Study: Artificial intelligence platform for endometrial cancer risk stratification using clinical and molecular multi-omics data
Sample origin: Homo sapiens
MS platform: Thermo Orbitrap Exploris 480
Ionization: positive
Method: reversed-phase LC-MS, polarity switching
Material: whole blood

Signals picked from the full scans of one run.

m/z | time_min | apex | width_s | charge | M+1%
295.003 | 1.19 | 6.1e5 | 8 | - | -
618.028 | 1.19 | 5.9e5 | 11 | - | -
226.988 | 1.19 | 5.9e5 | 5 | - | -
549.053 | 1.19 | 4.9e5 | 7 | - | -
227.048 | 1.19 | 4.4e5 | 11 | - | -
234.982 | 1.20 | 4.0e6 | 9 | 1 | 7
144.927 | 1.20 | 1.4e6 | 6 | - | -
228.974 | 1.20 | 9.4e5 | 8 | - | -
332.958 | 1.20 | 9.3e5 | 9 | - | -
593.018 | 1.20 | 6.5e5 | 9 | - | -
266.930 | 1.20 | 6.3e5 | 9 | - | -
132.102 | 1.21 | 6.3e6 | 11 | 1 | 7
250.956 | 1.21 | 2.5e6 | 7 | - | -
219.083 | 1.21 | 9.2e5 | 31 | - | -
587.007 | 1.21 | 8.9e5 | 7 | - | -
285.014 | 1.21 | 7.0e5 | 29 | - | -
204.063 | 1.22 | 2.3e6 | 11 | 1 | 15
242.019 | 1.22 | 1.9e6 | 9 | - | -
316.983 | 1.22 | 1.2e6 | 17 | - | -
232.154 | 1.22 | 8.9e5 | 8 | - | -
471.976 | 1.22 | 8.4e5 | 20 | - | -
565.022 | 1.22 | 4.8e5 | 11 | - | -
236.074 | 1.22 | 4.3e5 | 7 | - | -
169.036 | 1.23 | 5.9e6 | 27 | 1 | 7
226.045 | 1.23 | 4.5e6 | 9 | - | -
182.081 | 1.23 | 2.8e6 | 13 | 1 | 13
216.015 | 1.23 | 1.4e6 | 27 | - | -
416.056 | 1.23 | 6.8e5 | 9 | - | -
390.051 | 1.23 | 5.6e5 | 9 | - | -
87.100 | 1.23 | 5.5e5 | 12 | - | -
119.049 | 1.23 | 5.5e5 | 11 | - | -
400.080 | 1.23 | 4.8e5 | 11 | - | -
223.025 | 1.23 | 4.2e5 | 17 | - | -
82.014 | 1.24 | 3.1e6 | 13 | - | -
88.023 | 1.24 | 2.9e6 | 13 | - | -
130.086 | 1.24 | 2.5e6 | 9 | - | -
165.055 | 1.24 | 1.6e6 | 11 | - | -
218.139 | 1.24 | 1.1e6 | 9 | - | -
232.103 | 1.24 | 5.5e5 | 11 | - | -
487.950 | 1.24 | 5.4e5 | 16 | - | -
207.051 | 1.25 | 9.8e5 | 22 | - | -
123.044 | 1.25 | 8.2e5 | 8 | - | -
334.054 | 1.25 | 6.7e5 | 9 | - | -
257.993 | 1.25 | 5.9e5 | 10 | - | -
180.894 | 1.25 | 4.5e5 | 32 | - | -
177.061 | 1.26 | 1.2e6 | 27 | - | -
136.076 | 1.26 | 1.2e6 | 15 | - | -
202.992 | 1.26 | 7.6e5 | 10 | - | -
147.044 | 1.26 | 4.7e5 | 11 | - | -
191.077 | 1.27 | 2.4e6 | 29 | - | -
181.010 | 1.27 | 1.9e6 | 9 | - | -
426.986 | 1.27 | 1.2e6 | 15 | 1 | 21
508.988 | 1.27 | 1.1e6 | 16 | - | -
711.068 | 1.27 | 8.4e5 | 23 | - | -
218.966 | 1.27 | 6.6e5 | 6 | - | -
442.961 | 1.27 | 5.7e5 | 19 | - | -
344.984 | 1.29 | 5.0e6 | 23 | 1 | 15
360.958 | 1.29 | 3.1e6 | 18 | - | -
212.958 | 1.29 | 1.8e6 | 11 | - | -
278.954 | 1.29 | 9.8e5 | 17 | - | -
411.010 | 1.29 | 7.8e5 | 17 | - | -
493.012 | 1.29 | 7.1e5 | 9 | - | -
155.079 | 1.29 | 5.0e5 | 23 | - | -
175.002 | 1.30 | 3.2e6 | 11 | 1 | 8
83.037 | 1.30 | 9.7e5 | 3 | - | -
196.984 | 1.30 | 9.3e5 | 10 | - | -
376.932 | 1.30 | 7.2e5 | 17 | - | -
159.028 | 1.31 | 6.0e6 | 13 | 1 | 7
524.964 | 1.31 | 6.7e5 | 17 | - | -
248.005 | 1.31 | 6.7e5 | 27 | - | -
320.940 | 1.31 | 4.6e5 | 11 | - | -
329.007 | 1.32 | 2.9e6 | 24 | 1 | 21
200.041 | 1.32 | 2.1e6 | 34 | - | -
292.992 | 1.32 | 6.6e5 | 27 | - | -
216.993 | 1.32 | 5.7e5 | 15 | - | -
346.979 | 1.32 | 5.1e5 | 21 | - | -
213.075 | 1.32 | 4.7e5 | 22 | - | -
142.948 | 1.32 | 4.2e5 | 13 | - | -
405.947 | 1.33 | 1.3e6 | 31 | - | -
456.998 | 1.33 | 4.6e5 | 12 | - | -
119.019 | 1.34 | 5.7e6 | 7 | - | -
262.982 | 1.34 | 5.7e6 | 31 | 1 | 7
381.013 | 1.34 | 1.5e6 | 19 | 1 | 36
241.998 | 1.34 | 1.4e6 | 10 | - | -
396.987 | 1.34 | 1.1e6 | 19 | - | -
313.025 | 1.34 | 8.6e5 | 11 | - | -
651.133 | 1.34 | 5.9e5 | 16 | - | -
390.030 | 1.34 | 5.7e5 | 8 | - | -
247.004 | 1.35 | 4.6e6 | 29 | - | -
83.536 | 1.35 | 1.8e6 | 17 | - | -
374.056 | 1.35 | 8.6e5 | 9 | - | -
249.002 | 1.35 | 6.8e5 | 11 | - | -
689.085 | 1.35 | 5.9e5 | 17 | - | -
194.033 | 1.35 | 5.1e5 | 19 | - | -
100.024 | 1.36 | 3.8e6 | 9 | - | -
226.024 | 1.36 | 3.6e6 | 11 | - | -
359.031 | 1.36 | 3.4e6 | 27 | 1 | 22
178.059 | 1.36 | 3.4e6 | 35 | - | -
71.530 | 1.36 | 2.3e6 | 12 | - | -
169.095 | 1.36 | 1.6e6 | 24 | - | -
101.025 | 1.36 | 6.6e5 | 21 | - | -
269.037 | 1.38 | 1.1e6 | 25 | - | -
197.101 | 1.38 | 8.0e5 | 23 | - | -
389.012 | 1.38 | 6.9e5 | 11 | - | -
180.966 | 1.38 | 4.7e5 | 7 | - | -
383.011 | 1.38 | 4.5e5 | 8 | - | -
292.053 | 1.38 | 4.3e5 | 18 | - | -
115.087 | 1.39 | 6.7e5 | 23 | - | -
149.018 | 1.40 | 3.5e6 | 9 | - | -
164.992 | 1.40 | 8.5e5 | 10 | - | -
99.531 | 1.40 | 5.1e5 | 24 | - | -
179.090 | 1.40 | 4.5e5 | 31 | - | -
249.020 | 1.40 | 4.2e5 | 9 | - | -
130.086 | 1.41 | 4.1e6 | 29 | 1 | 8
116.071 | 1.41 | 2.8e6 | 33 | - | -
348.070 | 1.41 | 1.4e6 | 9 | - | -
205.056 | 1.41 | 1.2e6 | 8 | - | -
83.038 | 1.41 | 1.2e6 | 9 | - | -
88.521 | 1.41 | 8.6e5 | 25 | - | -
307.008 | 1.41 | 7.1e5 | 6 | - | -
331.004 | 1.41 | 5.7e5 | 29 | - | -
279.057 | 1.41 | 5.3e5 | 24 | - | -
116.986 | 1.42 | 4.3e6 | 12 | - | -
84.081 | 1.42 | 3.1e6 | 22 | 1 | 10
331.054 | 1.42 | 2.9e6 | 28 | - | -
165.051 | 1.42 | 2.8e6 | 24 | - | -
133.097 | 1.42 | 9.0e5 | 31 | - | -
70.065 | 1.42 | 8.0e5 | 25 | - | -
370.052 | 1.42 | 7.6e5 | 9 | - | -
209.027 | 1.42 | 5.7e5 | 5 | - | -
221.033 | 1.42 | 4.8e5 | 10 | - | -
392.034 | 1.42 | 4.7e5 | 9 | - | -
91.542 | 1.42 | 4.5e5 | 17 | - | -
147.113 | 1.43 | 4.2e6 | 32 | - | -
71.530 | 1.43 | 2.4e6 | 8 | - | -
187.045 | 1.43 | 1.3e6 | 7 | - | -
203.023 | 1.43 | 6.8e5 | 8 | - | -
162.043 | 1.43 | 6.8e5 | 18 | - | -
225.005 | 1.43 | 4.5e5 | 9 | - | -
90.526 | 1.44 | 1.7e6 | 33 | - | -
84.011 | 1.44 | 9.1e5 | 21 | - | -
79.520 | 1.44 | 8.3e5 | 25 | - | -
102.022 | 1.44 | 7.4e5 | 22 | - | -
111.092 | 1.45 | 2.1e6 | 4 | - | -
375.006 | 1.45 | 1.8e6 | 22 | 1 | 14
83.015 | 1.45 | 8.7e5 | 24 | - | -
80.532 | 1.45 | 8.4e5 | 18 | - | -
153.041 | 1.45 | 5.2e5 | 7 | - | -
166.052 | 1.45 | 4.3e5 | 11 | - | -
202.056 | 1.46 | 1.0e6 | 53 | - | -
128.071 | 1.46 | 8.8e5 | 7 | - | -
287.047 | 1.46 | 7.7e5 | 25 | - | -
155.082 | 1.46 | 7.1e5 | 5 | - | -
361.029 | 1.46 | 5.1e5 | 17 | - | -
70.013 | 1.47 | 6.3e6 | 28 | - | -
88.023 | 1.47 | 3.5e6 | 15 | - | -
229.103 | 1.47 | 6.5e5 | 18 | - | -
667.094 | 1.47 | 4.6e5 | 35 | - | -
726.021 | 1.47 | 4.5e5 | 34 | - | -
186.043 | 1.47 | 4.3e5 | 23 | - | -
316.083 | 1.49 | 3.9e6 | 34 | - | -
109.076 | 1.49 | 5.1e5 | 13 | - | -
167.048 | 1.49 | 4.6e5 | 23 | - | -
267.059 | 1.50 | 1.7e6 | 5 | - | -
113.035 | 1.50 | 1.2e6 | 5 | - | -
327.067 | 1.50 | 8.5e5 | 5 | - | -
337.049 | 1.51 | 5.6e6 | 36 | 1 | 21
143.035 | 1.51 | 4.4e6 | 56 | - | -
100.024 | 1.51 | 4.2e6 | 18 | - | -
229.155 | 1.51 | 3.9e6 | 5 | 1 | 10
83.038 | 1.51 | 1.3e6 | 10 | - | -
284.047 | 1.51 | 1.1e6 | 15 | 1 | 29
123.040 | 1.51 | 1.0e6 | 24 | - | -
251.137 | 1.51 | 9.6e5 | 5 | - | -
267.111 | 1.51 | 7.2e5 | 5 | - | -
81.014 | 1.51 | 5.9e5 | 27 | - | -
183.011 | 1.51 | 5.5e5 | 57 | - | -
262.165 | 1.51 | 4.5e5 | 3 | - | -
727.024 | 1.51 | 4.5e5 | 27 | - | -
413.035 | 1.51 | 4.4e5 | 13 | - | -
101.008 | 1.52 | 6.3e6 | 16 | - | -
144.032 | 1.52 | 5.4e6 | 55 | - | -
317.084 | 1.52 | 7.6e5 | 27 | - | -
704.036 | 1.52 | 4.8e5 | 28 | - | -
110.071 | 1.53 | 4.7e6 | 37 | 1 | 8
80.034 | 1.53 | 1.4e6 | 21 | - | -
210.989 | 1.53 | 4.5e5 | 26 | - | -
468.998 | 1.53 | 4.4e5 | 5 | - | -
260.050 | 1.53 | 4.2e5 | 22 | - | -
70.013 | 1.54 | 5.8e6 | 3 | - | -
72.028 | 1.54 | 2.8e6 | 26 | 1 | 7
184.045 | 1.54 | 2.6e6 | 54 | - | -
83.038 | 1.54 | 1.7e6 | 8 | - | -
80.050 | 1.54 | 1.2e6 | 76 | - | -
431.046 | 1.54 | 9.8e5 | 36 | - | -
157.080 | 1.54 | 9.3e5 | 35 | - | -
339.047 | 1.54 | 7.0e5 | 22 | - | -
390.980 | 1.54 | 5.4e5 | 28 | - | -
437.050 | 1.54 | 4.5e5 | 17 | - | -
229.000 | 1.54 | 4.2e5 | 24 | - | -
